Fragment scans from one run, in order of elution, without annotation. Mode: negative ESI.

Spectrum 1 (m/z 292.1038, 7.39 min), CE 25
+++ (over 30%): m/z 202.079
++ (5 to 30%): m/z 89.024; 202.050; 202.101
+ (up to 5%): m/z 202.108

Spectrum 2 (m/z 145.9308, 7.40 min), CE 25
+++ (over 30%): m/z 59.013; 87.008; 102.949; 112.889

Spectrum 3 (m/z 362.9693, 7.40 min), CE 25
+++ (over 30%): m/z 202.079
++ (5 to 30%): m/z 168.989; 202.044; 202.050; 202.101; 318.980
+ (up to 5%): m/z 202.107; 202.889

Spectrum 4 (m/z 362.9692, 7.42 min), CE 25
+++ (over 30%): m/z 202.079
++ (5 to 30%): m/z 168.989; 202.050; 202.101; 318.980
+ (up to 5%): m/z 118.992; 202.107; 202.885

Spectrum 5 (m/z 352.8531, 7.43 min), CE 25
+++ (over 30%): m/z 202.079
++ (5 to 30%): m/z 202.050; 202.101
+ (up to 5%): m/z 146.938; 202.031; 202.107; 202.114

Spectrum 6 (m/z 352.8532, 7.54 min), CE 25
+++ (over 30%): m/z 202.079
++ (5 to 30%): m/z 146.939; 202.043; 202.101
+ (up to 5%): m/z 202.107

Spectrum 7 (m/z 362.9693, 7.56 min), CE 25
+++ (over 30%): m/z 202.079
++ (5 to 30%): m/z 168.989; 202.044; 202.050; 202.101; 318.980
+ (up to 5%): m/z 118.992; 202.107

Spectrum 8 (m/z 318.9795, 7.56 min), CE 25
+++ (over 30%): m/z 202.079
++ (5 to 30%): m/z 118.992; 168.989; 202.050; 202.101; 318.980
+ (up to 5%): m/z 202.044

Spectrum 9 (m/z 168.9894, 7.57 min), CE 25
+++ (over 30%): m/z 168.989
++ (5 to 30%): m/z 67.723; 71.504; 90.880; 109.822
+ (up to 5%): m/z 55.770; 57.261; 57.836; 66.980

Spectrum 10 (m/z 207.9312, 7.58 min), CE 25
+++ (over 30%): m/z 202.079
++ (5 to 30%): m/z 101.940; 202.045; 202.050; 202.101
+ (up to 5%): m/z 145.931; 202.037

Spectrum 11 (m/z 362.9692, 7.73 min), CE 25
+++ (over 30%): m/z 202.079
++ (5 to 30%): m/z 168.989; 202.044; 202.101; 202.107; 318.980
+ (up to 5%): m/z 202.889

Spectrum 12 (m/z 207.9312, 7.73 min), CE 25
+++ (over 30%): m/z 202.079
++ (5 to 30%): m/z 202.050; 202.101
+ (up to 5%): m/z 101.941; 145.931; 202.045; 202.107

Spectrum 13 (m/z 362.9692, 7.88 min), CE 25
+++ (over 30%): m/z 202.079
++ (5 to 30%): m/z 168.989; 202.050; 202.101; 318.980
+ (up to 5%): m/z 202.114; 202.887

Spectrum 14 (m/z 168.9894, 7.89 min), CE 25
+++ (over 30%): m/z 168.989
++ (5 to 30%): m/z 68.070; 100.855; 130.886

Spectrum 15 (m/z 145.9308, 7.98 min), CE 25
+++ (over 30%): m/z 60.061; 79.894; 83.050; 101.061

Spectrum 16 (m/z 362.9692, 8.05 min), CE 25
+++ (over 30%): m/z 202.079
++ (5 to 30%): m/z 168.989; 202.050; 202.101; 318.980
+ (up to 5%): m/z 202.114; 202.886

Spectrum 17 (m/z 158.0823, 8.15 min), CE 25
+++ (over 30%): m/z 158.082
++ (5 to 30%): m/z 51.620; 52.891; 55.636; 62.065; 74.200; 80.515; 84.269; 90.440; 91.439; 114.092

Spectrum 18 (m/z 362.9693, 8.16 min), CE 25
+++ (over 30%): m/z 202.079
++ (5 to 30%): m/z 168.989; 202.101; 318.980
+ (up to 5%): m/z 202.107; 202.113

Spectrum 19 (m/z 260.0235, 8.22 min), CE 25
+++ (over 30%): m/z 202.079
++ (5 to 30%): m/z 202.050; 202.101; 260.023
+ (up to 5%): m/z 180.067; 199.007; 202.888

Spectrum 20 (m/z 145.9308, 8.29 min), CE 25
+++ (over 30%): m/z 55.046; 83.050; 101.060; 115.037; 135.018

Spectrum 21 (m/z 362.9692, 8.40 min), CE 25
+++ (over 30%): m/z 202.079
++ (5 to 30%): m/z 168.989; 202.044; 202.050; 202.101; 318.980
+ (up to 5%): m/z 202.107

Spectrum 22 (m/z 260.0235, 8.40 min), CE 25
+++ (over 30%): m/z 202.079
++ (5 to 30%): m/z 180.067; 202.101; 202.108; 260.024
+ (up to 5%): m/z 119.050; 199.007

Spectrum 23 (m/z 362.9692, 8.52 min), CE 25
+++ (over 30%): m/z 202.079
++ (5 to 30%): m/z 168.989; 202.050; 202.101; 318.980

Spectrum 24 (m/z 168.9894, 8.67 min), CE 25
+++ (over 30%): m/z 168.989
++ (5 to 30%): m/z 54.138; 55.862; 58.285; 61.240; 67.924; 70.596; 148.271

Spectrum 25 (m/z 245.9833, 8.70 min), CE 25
+++ (over 30%): m/z 202.079
++ (5 to 30%): m/z 202.101
+ (up to 5%): m/z 202.114

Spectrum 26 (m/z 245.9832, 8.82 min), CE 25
+++ (over 30%): m/z 202.079
++ (5 to 30%): m/z 202.044; 202.101; 202.108

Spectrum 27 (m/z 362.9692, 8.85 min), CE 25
+++ (over 30%): m/z 202.079
++ (5 to 30%): m/z 168.989; 202.101; 318.980
+ (up to 5%): m/z 118.992; 202.038; 202.107; 202.113

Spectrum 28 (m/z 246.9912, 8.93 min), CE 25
+++ (over 30%): m/z 202.079
++ (5 to 30%): m/z 202.101; 203.001
+ (up to 5%): m/z 100.933; 202.107

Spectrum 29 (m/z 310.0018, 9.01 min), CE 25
+++ (over 30%): m/z 202.079
++ (5 to 30%): m/z 202.101; 202.107; 220.007; 263.997
+ (up to 5%): m/z 202.039

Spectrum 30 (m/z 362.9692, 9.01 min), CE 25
+++ (over 30%): m/z 202.079
++ (5 to 30%): m/z 168.989; 202.050; 202.101; 318.980
+ (up to 5%): m/z 118.992; 202.107; 202.114

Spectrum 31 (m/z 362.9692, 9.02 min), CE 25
+++ (over 30%): m/z 202.079
++ (5 to 30%): m/z 168.989; 202.050; 202.101; 318.980
+ (up to 5%): m/z 202.108; 202.113

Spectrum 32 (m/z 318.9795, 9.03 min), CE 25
+++ (over 30%): m/z 168.989; 202.079
++ (5 to 30%): m/z 118.992; 202.101; 202.107; 318.980
+ (up to 5%): m/z 202.114; 202.887

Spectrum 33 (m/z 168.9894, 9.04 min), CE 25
+++ (over 30%): m/z 168.989
++ (5 to 30%): m/z 75.705; 98.354; 152.884
+ (up to 5%): m/z 69.371; 88.175; 91.091; 91.262; 92.199; 97.159; 99.491; 167.482

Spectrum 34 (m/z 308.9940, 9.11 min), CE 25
+++ (over 30%): m/z 202.079
++ (5 to 30%): m/z 202.050; 202.101
+ (up to 5%): m/z 145.931; 202.114; 220.007

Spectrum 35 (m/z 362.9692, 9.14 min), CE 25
+++ (over 30%): m/z 202.079
++ (5 to 30%): m/z 168.989; 202.101; 202.108; 318.980
+ (up to 5%): m/z 201.125; 202.887

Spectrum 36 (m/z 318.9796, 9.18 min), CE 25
+++ (over 30%): m/z 202.079
++ (5 to 30%): m/z 118.992; 168.989; 202.101; 318.980
+ (up to 5%): m/z 202.107

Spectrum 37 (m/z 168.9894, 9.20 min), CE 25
+++ (over 30%): m/z 168.989
++ (5 to 30%): m/z 132.073; 138.399; 154.313; 156.808
+ (up to 5%): m/z 73.650

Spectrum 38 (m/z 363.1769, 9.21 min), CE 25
+++ (over 30%): m/z 202.079
++ (5 to 30%): m/z 168.989; 201.125; 202.101; 318.980
+ (up to 5%): m/z 118.992; 202.108; 273.146

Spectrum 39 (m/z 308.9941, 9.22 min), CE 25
+++ (over 30%): m/z 202.079
++ (5 to 30%): m/z 202.101; 220.007
+ (up to 5%): m/z 101.941; 145.931; 202.043; 202.108; 202.887

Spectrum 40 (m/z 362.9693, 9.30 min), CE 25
+++ (over 30%): m/z 202.079
++ (5 to 30%): m/z 168.989; 202.101; 318.980
+ (up to 5%): m/z 202.039; 202.107

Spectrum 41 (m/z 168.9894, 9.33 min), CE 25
+++ (over 30%): m/z 168.989
++ (5 to 30%): m/z 57.451; 57.910; 77.518; 84.614; 89.615; 125.174; 150.327; 157.528

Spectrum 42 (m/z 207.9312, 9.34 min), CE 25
+++ (over 30%): m/z 202.079
++ (5 to 30%): m/z 202.101
+ (up to 5%): m/z 145.931; 202.107

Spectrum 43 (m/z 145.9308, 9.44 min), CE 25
+++ (over 30%): m/z 55.086; 83.050; 101.061; 121.005; 126.967

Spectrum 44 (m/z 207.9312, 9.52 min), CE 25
+++ (over 30%): m/z 202.079
++ (5 to 30%): m/z 202.050; 202.101
+ (up to 5%): m/z 101.941; 145.931; 202.114

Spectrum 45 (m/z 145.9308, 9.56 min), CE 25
+++ (over 30%): m/z 68.045; 83.050; 101.061

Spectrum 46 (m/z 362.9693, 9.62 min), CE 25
+++ (over 30%): m/z 202.079
++ (5 to 30%): m/z 168.989; 202.050; 202.101; 318.980
+ (up to 5%): m/z 118.992; 201.125; 202.107; 202.114; 202.888; 273.146

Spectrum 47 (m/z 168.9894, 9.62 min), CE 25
+++ (over 30%): m/z 168.989
+ (up to 5%): m/z 68.263; 130.711; 148.685

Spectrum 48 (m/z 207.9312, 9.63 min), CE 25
+++ (over 30%): m/z 202.079
++ (5 to 30%): m/z 101.941; 202.044; 202.101; 202.107
+ (up to 5%): m/z 145.931

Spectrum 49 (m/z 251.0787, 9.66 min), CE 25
+++ (over 30%): m/z 202.079
++ (5 to 30%): m/z 135.031; 202.050; 202.101; 251.079
+ (up to 5%): m/z 202.107; 202.887

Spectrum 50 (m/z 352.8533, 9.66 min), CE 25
+++ (over 30%): m/z 202.079
++ (5 to 30%): m/z 202.044; 202.050; 202.101
+ (up to 5%): m/z 202.108; 202.887

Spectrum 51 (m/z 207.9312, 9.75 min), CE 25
+++ (over 30%): m/z 202.079
++ (5 to 30%): m/z 202.101; 202.107
+ (up to 5%): m/z 101.941; 202.038

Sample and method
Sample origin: Homo sapiens
MS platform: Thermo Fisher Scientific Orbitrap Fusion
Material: infant stool
Extract: methanol
Clinical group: maternal vitamin D deficient (25-D <20 ng/mL)
Sample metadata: vitamin d status: Low; sample source: Infant Stool MS Ionization
Study: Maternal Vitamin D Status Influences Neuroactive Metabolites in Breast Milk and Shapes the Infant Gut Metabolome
